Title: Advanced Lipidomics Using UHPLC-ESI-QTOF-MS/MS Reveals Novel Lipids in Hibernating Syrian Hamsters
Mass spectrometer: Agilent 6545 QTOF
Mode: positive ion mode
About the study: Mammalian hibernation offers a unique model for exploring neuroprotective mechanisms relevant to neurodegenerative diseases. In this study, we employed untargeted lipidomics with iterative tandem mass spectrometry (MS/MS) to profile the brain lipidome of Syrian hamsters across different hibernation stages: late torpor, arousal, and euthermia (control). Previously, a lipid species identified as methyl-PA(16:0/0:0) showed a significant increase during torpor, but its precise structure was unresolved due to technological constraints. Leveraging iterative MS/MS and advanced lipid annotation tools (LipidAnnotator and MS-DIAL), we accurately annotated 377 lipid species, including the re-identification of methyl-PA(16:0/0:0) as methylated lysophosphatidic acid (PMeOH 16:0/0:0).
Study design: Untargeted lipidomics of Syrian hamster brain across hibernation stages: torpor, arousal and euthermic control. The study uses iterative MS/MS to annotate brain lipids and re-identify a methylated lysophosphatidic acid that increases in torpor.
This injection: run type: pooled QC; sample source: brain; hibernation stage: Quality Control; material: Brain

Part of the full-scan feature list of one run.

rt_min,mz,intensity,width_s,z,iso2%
12.10,665.618,1.4e3,16,-,-
12.10,401.348,1.1e3,70,-,-
12.10,711.625,9.5e2,9,-,-
12.11,854.707,7.6e3,5,-,-
12.11,1046.825,6.6e3,4,-,-
12.11,814.633,5.1e3,4,-,-
12.11,711.532,3.4e3,3,-,-
12.11,892.664,3.1e3,5,-,-
12.11,756.622,2.1e3,10,-,-
12.11,713.616,1.9e3,11,-,-
12.11,819.664,1.7e3,4,-,-
12.11,769.665,1.6e3,6,-,-
12.11,867.737,1.4e3,27,-,-
12.11,580.580,1.1e3,12,-,-
12.13,888.717,8.3e3,5,1,-
12.13,867.652,7.5e3,4,-,-
12.13,648.592,7.0e3,4,-,-
12.13,884.572,5.8e3,5,1,-
12.13,869.681,4.7e3,11,1,-
12.13,653.548,4.1e3,10,1,-
12.13,864.689,3.8e3,6,1,-
12.13,1088.834,3.8e3,5,1,-
12.13,910.588,2.7e3,5,-,-
12.13,925.740,2.6e3,5,-,-
12.13,900.566,2.2e3,5,-,-
12.13,982.570,2.0e3,5,-,-
12.13,667.510,1.6e3,7,-,-
12.13,770.642,1.6e3,7,-,-
12.13,926.581,1.5e3,4,-,-
12.13,415.274,1.3e3,12,-,-
12.15,674.607,7.9e3,4,-,-
12.15,858.702,6.0e3,5,1,-
12.15,914.733,5.0e3,4,1,-
12.15,679.563,4.2e3,5,-,-
12.15,822.635,2.6e3,6,-,-
12.15,884.725,2.1e3,6,-,-
12.15,887.547,1.9e3,5,-,-
12.15,739.624,1.8e3,40,-,-
12.15,672.526,1.3e3,88,-,-
12.15,913.565,1.2e3,5,-,-
